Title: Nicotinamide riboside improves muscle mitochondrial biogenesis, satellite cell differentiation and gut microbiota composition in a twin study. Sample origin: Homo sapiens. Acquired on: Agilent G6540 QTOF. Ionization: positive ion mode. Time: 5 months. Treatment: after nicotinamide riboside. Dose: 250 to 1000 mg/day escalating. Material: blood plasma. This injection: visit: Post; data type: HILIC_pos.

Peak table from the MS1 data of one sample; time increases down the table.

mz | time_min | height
395.355 | 4.86 | 5.8e2
964.779 | 4.86 | 5.8e2
1100.756 | 4.86 | 5.4e2
126.102 | 4.86 | 5.3e2
450.316 | 4.86 | 5.1e2
123.055 | 4.86 | 4.3e2
626.841 | 4.86 | 4.2e2
212.143 | 4.87 | 6.6e2
142.099 | 4.87 | 5.6e2
685.431 | 4.87 | 5.5e2
363.311 | 4.87 | 5.1e2
265.114 | 4.87 | 4.2e2
472.901 | 4.87 | 3.7e2
329.996 | 4.88 | 1.3e3
533.959 | 4.88 | 1.1e3
465.971 | 4.88 | 9.2e2
601.945 | 4.88 | 6.7e2
805.903 | 4.88 | 6.3e2
162.129 | 4.88 | 5.3e2
312.321 | 4.88 | 4.3e2
156.043 | 4.88 | 3.7e2
308.289 | 4.88 | 3.7e2
424.363 | 4.90 | 1.4e3
133.032 | 4.90 | 1.3e3
397.983 | 4.90 | 6.6e2
669.931 | 4.90 | 5.7e2
195.184 | 4.90 | 5.0e2
394.352 | 4.91 | 2.2e3
230.157 | 4.91 | 1.2e3
144.102 | 4.92 | 1.7e3
237.170 | 4.92 | 6.4e2
559.515 | 4.92 | 5.8e2
266.222 | 4.92 | 4.9e2
391.337 | 4.92 | 4.5e2
139.048 | 4.92 | 3.9e2
350.326 | 4.93 | 1.3e3
540.887 | 4.93 | 8.1e2
242.158 | 4.93 | 7.3e2
762.816 | 4.93 | 7.3e2
354.896 | 4.93 | 6.8e2
584.471 | 4.93 | 6.7e2
558.854 | 4.93 | 5.8e2
243.287 | 4.93 | 5.3e2
1100.771 | 4.93 | 4.1e2
526.431 | 4.94 | 2.0e3
488.874 | 4.94 | 1.3e3
624.844 | 4.94 | 1.1e3
284.909 | 4.94 | 7.3e2
157.133 | 4.94 | 5.6e2
685.438 | 4.94 | 5.2e2
237.230 | 4.94 | 4.5e2
130.159 | 4.95 | 2.1e3
420.885 | 4.95 | 1.2e3
352.896 | 4.95 | 1.2e3
79.989 | 4.95 | 6.9e2
210.160 | 4.95 | 6.5e2
676.863 | 4.95 | 4.8e2
316.322 | 4.95 | 4.7e2
626.837 | 4.95 | 4.7e2
251.185 | 4.95 | 4.5e2
336.310 | 4.95 | 4.1e2
818.781 | 4.95 | 3.9e2
333.299 | 4.95 | 3.9e2
556.859 | 4.96 | 1.0e3
692.835 | 4.96 | 8.2e2
217.107 | 4.96 | 5.2e2
311.313 | 4.96 | 4.3e2
408.368 | 4.97 | 1.3e3
142.098 | 4.97 | 6.3e2
414.268 | 4.97 | 5.8e2
196.125 | 4.97 | 5.6e2
439.385 | 4.98 | 7.0e2
256.178 | 4.98 | 4.2e2
422.883 | 4.98 | 4.0e2
682.807 | 4.98 | 3.9e2
216.923 | 4.99 | 2.0e3
218.921 | 4.99 | 7.0e2
136.111 | 4.99 | 4.9e2
199.129 | 4.99 | 4.8e2
450.322 | 4.99 | 4.5e2
209.141 | 4.99 | 3.8e2
103.955 | 5.00 | 1.6e3
570.457 | 5.00 | 1.5e3
310.311 | 5.00 | 1.4e3
413.266 | 5.00 | 1.2e3
308.293 | 5.00 | 6.8e2
469.392 | 5.00 | 5.1e2
259.152 | 5.00 | 4.0e2
556.441 | 5.01 | 9.6e2
406.328 | 5.01 | 8.2e2
215.136 | 5.01 | 4.6e2
115.085 | 5.01 | 3.7e2
150.114 | 5.02 | 6.4e2
336.315 | 5.02 | 6.0e2
679.509 | 5.02 | 3.8e2
288.289 | 5.03 | 1.2e3
644.493 | 5.03 | 5.1e2
513.416 | 5.03 | 4.0e2
363.307 | 5.03 | 4.0e2
280.987 | 5.04 | 2.3e3
483.407 | 5.04 | 8.7e2
460.968 | 5.04 | 8.6e2
226.159 | 5.04 | 7.7e2
214.000 | 5.04 | 5.2e2
272.232 | 5.04 | 4.8e2
585.473 | 5.04 | 4.5e2
204.122 | 5.04 | 3.9e2
157.135 | 5.04 | 3.7e2
761.048 | 5.05 | 2.3e3
783.029 | 5.05 | 2.1e3
156.077 | 5.05 | 1.9e3
381.028 | 5.05 | 1.4e3
178.087 | 5.05 | 1.3e3
571.038 | 5.05 | 1.3e3
234.983 | 5.05 | 1.0e3
470.998 | 5.05 | 8.4e2
395.358 | 5.05 | 8.3e2
396.037 | 5.05 | 7.3e2
199.131 | 5.05 | 6.6e2
538.982 | 5.05 | 6.5e2
1163.048 | 5.05 | 6.4e2
628.497 | 5.05 | 5.4e2
133.077 | 5.05 | 4.8e2
175.106 | 5.05 | 4.1e2
234.222 | 5.05 | 3.8e2
496.420 | 5.06 | 1.4e3
270.960 | 5.06 | 9.9e2
348.973 | 5.07 | 1.3e3
382.378 | 5.07 | 8.8e2
270.957 | 5.07 | 8.5e2
59.060 | 5.07 | 5.4e2
272.957 | 5.07 | 4.9e2
294.939 | 5.08 | 9.9e2
158.068 | 5.09 | 1.0e3
295.212 | 5.09 | 7.7e2
312.326 | 5.09 | 5.2e2
435.322 | 5.09 | 4.8e2
281.196 | 5.09 | 3.8e2
241.155 | 5.10 | 2.1e3
180.050 | 5.10 | 1.8e3
216.923 | 5.10 | 1.0e3
218.919 | 5.10 | 6.5e2
679.507 | 5.10 | 5.1e2
557.443 | 5.10 | 4.6e2
615.485 | 5.10 | 4.3e2
145.098 | 5.10 | 4.2e2
702.534 | 5.10 | 3.9e2
658.508 | 5.11 | 6.0e2
664.455 | 5.11 | 5.0e2
140.068 | 5.12 | 1.7e3
298.026 | 5.12 | 1.1e3
391.284 | 5.12 | 9.3e2
158.964 | 5.13 | 2.1e3
148.097 | 5.13 | 2.0e3
60.080 | 5.13 | 1.2e3
359.123 | 5.13 | 1.0e3
565.566 | 5.13 | 4.5e2
430.161 | 5.14 | 1.5e3
228.022 | 5.14 | 1.3e3
212.146 | 5.14 | 9.7e2
103.039 | 5.14 | 8.4e2
200.069 | 5.14 | 7.2e2
386.123 | 5.14 | 6.2e2
217.994 | 5.14 | 5.8e2
122.055 | 5.14 | 5.5e2
158.091 | 5.14 | 4.2e2
599.233 | 5.14 | 3.8e2
154.026 | 5.15 | 1.2e3
160.107 | 5.15 | 7.5e2
322.286 | 5.16 | 4.4e2
391.348 | 5.16 | 3.9e2
215.139 | 5.17 | 7.2e2
266.223 | 5.17 | 5.3e2
109.076 | 5.17 | 5.2e2
537.535 | 5.17 | 5.1e2
198.160 | 5.17 | 5.0e2
195.186 | 5.17 | 4.3e2
146.081 | 5.18 | 1.5e3
208.134 | 5.18 | 6.4e2
82.944 | 5.18 | 4.4e2
213.195 | 5.18 | 4.0e2
409.369 | 5.18 | 4.0e2
295.209 | 5.19 | 6.0e2
658.515 | 5.19 | 6.0e2
428.337 | 5.19 | 3.8e2
173.079 | 5.20 | 1.5e3
382.377 | 5.20 | 8.4e2
227.174 | 5.20 | 7.5e2
707.489 | 5.20 | 6.4e2
156.948 | 5.20 | 5.3e2
482.405 | 5.21 | 2.2e3
174.124 | 5.21 | 8.1e2
584.476 | 5.21 | 6.1e2
155.118 | 5.21 | 3.9e2
395.359 | 5.22 | 7.5e2
239.149 | 5.22 | 7.0e2
113.071 | 5.22 | 4.0e2
143.118 | 5.24 | 8.4e2
378.324 | 5.24 | 5.7e2
311.315 | 5.24 | 3.9e2
